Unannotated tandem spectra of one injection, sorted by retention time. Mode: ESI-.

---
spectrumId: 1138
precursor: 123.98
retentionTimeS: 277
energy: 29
mz: [59.68, 61.71, 79.52, 90.78, 96.70, 104.79, 123.79]
y: [9, 100, 76, 11, 4, 11, 99]

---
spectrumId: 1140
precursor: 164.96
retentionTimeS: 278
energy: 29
mz: [73.73, 74.84, 86.92, 92.81, 100.91, 101.81, 102.88, 120.87, 132.84, 135.76, 136.87, 146.95, 148.77, 164.88]
y: [18, 14, 12, 17, 16, 17, 11, 22, 41, 24, 93, 100, 72, 31]

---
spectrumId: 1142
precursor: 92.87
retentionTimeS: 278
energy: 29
mz: [60.93, 92.82]
y: [1, 100]

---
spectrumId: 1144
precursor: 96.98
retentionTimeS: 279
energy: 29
mz: [52.73, 67.06, 96.64]
y: [3, 1, 100]

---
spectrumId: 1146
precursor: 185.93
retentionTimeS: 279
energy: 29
mz: [90.86, 91.78, 92.86, 115.96, 116.92, 123.89, 124.81, 140.99, 146.90, 147.82, 165.82, 166.90, 167.94, 186.15]
y: [17, 20, 19, 16, 15, 28, 30, 24, 43, 33, 41, 100, 45, 42]

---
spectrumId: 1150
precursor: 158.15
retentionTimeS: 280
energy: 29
mz: [113.00, 114.91, 138.94, 158.11]
y: [1, 1, 1, 100]

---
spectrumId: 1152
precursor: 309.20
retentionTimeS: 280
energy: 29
mz: [211.09, 291.16]
y: [12, 100]

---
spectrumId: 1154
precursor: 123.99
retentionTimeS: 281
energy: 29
mz: [59.82, 61.75, 79.56, 90.87, 91.84, 96.79, 104.82, 123.84]
y: [8, 100, 77, 4, 4, 3, 8, 94]

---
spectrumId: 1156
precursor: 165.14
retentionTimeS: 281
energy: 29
mz: [73.76, 74.71, 92.78, 100.80, 101.88, 102.86, 120.76, 132.89, 134.03, 135.80, 136.82, 146.88, 148.94, 164.87]
y: [17, 24, 17, 19, 28, 15, 31, 22, 13, 17, 100, 96, 44, 28]

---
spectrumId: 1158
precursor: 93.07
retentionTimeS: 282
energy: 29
mz: [72.91, 91.11, 92.81]
y: [1, 1, 100]

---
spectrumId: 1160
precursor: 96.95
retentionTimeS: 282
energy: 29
mz: [52.75, 76.90, 96.75]
y: [3, 1, 100]

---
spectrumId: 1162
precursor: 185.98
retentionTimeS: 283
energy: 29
mz: [90.86, 91.69, 92.84, 115.88, 121.93, 123.86, 125.03, 140.81, 146.89, 148.06, 165.82, 166.88, 168.02, 186.08]
y: [17, 26, 21, 19, 16, 31, 28, 30, 29, 40, 46, 100, 47, 28]

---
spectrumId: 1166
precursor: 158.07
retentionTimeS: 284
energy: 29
mz: [112.94, 139.04, 158.01]
y: [1, 1, 100]

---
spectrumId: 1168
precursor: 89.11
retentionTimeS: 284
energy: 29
mz: [74.91, 88.78]
y: [1, 100]

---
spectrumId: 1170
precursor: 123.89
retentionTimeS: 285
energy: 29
mz: [59.76, 61.63, 79.51, 90.82, 96.70, 104.80, 123.76]
y: [7, 100, 67, 10, 5, 14, 91]

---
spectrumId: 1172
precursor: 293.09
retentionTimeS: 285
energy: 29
mz: [221.18, 235.99]
y: [31, 100]

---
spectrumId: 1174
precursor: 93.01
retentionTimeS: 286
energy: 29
mz: [59.96, 92.70]
y: [1, 100]

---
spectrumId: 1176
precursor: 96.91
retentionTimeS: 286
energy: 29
mz: [52.81, 96.80]
y: [3, 100]

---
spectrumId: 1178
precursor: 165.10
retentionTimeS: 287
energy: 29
mz: [73.70, 74.85, 92.78, 100.82, 101.86, 120.90, 132.06, 132.91, 134.00, 135.88, 136.87, 146.98, 148.94, 164.86]
y: [22, 25, 27, 21, 36, 32, 16, 28, 18, 18, 93, 100, 75, 46]

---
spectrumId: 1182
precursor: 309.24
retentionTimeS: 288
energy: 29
mz: [170.97, 193.17, 201.14, 209.03, 227.10, 273.17, 291.15, 292.14]
y: [3, 2, 2, 2, 8, 3, 100, 11]

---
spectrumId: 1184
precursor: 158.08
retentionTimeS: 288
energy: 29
mz: [112.86, 158.04]
y: [1, 100]

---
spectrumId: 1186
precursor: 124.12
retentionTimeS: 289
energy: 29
mz: [59.73, 61.71, 78.74, 79.67, 80.84, 90.71, 96.80, 104.78, 123.88]
y: [6, 77, 9, 52, 4, 11, 9, 9, 100]

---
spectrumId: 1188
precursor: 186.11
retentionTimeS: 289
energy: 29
mz: [90.87, 91.88, 92.85, 115.83, 121.80, 122.90, 123.77, 124.90, 140.95, 146.84, 147.92, 165.89, 166.89, 167.79]
y: [15, 20, 21, 17, 18, 24, 31, 46, 28, 44, 42, 34, 100, 58]

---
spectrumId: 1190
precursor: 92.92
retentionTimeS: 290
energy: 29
mz: [59.92, 73.89, 92.72]
y: [1, 1, 100]

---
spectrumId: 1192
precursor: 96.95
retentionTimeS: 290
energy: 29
mz: [52.80, 96.71]
y: [3, 100]

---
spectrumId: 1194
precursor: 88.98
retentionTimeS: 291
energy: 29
mz: [87.87, 88.84]
y: [26, 100]

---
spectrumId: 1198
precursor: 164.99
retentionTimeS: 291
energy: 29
mz: [73.75, 74.74, 75.73, 92.81, 99.82, 100.85, 101.69, 120.78, 132.95, 135.77, 136.91, 146.92, 148.99, 164.94]
y: [22, 26, 12, 24, 11, 21, 18, 30, 37, 32, 76, 100, 71, 29]

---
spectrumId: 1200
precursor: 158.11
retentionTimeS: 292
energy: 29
mz: [112.96, 128.87, 138.86, 158.13]
y: [1, 1, 1, 100]

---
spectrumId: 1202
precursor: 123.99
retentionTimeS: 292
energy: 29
mz: [59.71, 61.78, 79.05, 79.69, 80.93, 90.76, 91.91, 94.99, 96.89, 104.75, 105.85, 123.77]
y: [8, 48, 17, 32, 4, 23, 3, 1, 7, 13, 3, 100]

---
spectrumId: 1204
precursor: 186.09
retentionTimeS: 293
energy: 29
mz: [91.80, 92.74, 115.71, 122.81, 123.90, 124.92, 140.94, 146.04, 146.85, 147.93, 148.99, 165.94, 166.88, 167.96]
y: [23, 20, 13, 22, 34, 48, 27, 12, 39, 41, 23, 38, 100, 53]

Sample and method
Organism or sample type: Nicotiana tabacum
Run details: method: LC-MS negative ion mode, Thermo LTQ; material: leaf; strain: White Burley
Dataset: M-CMV infected Nicotiana tabacum
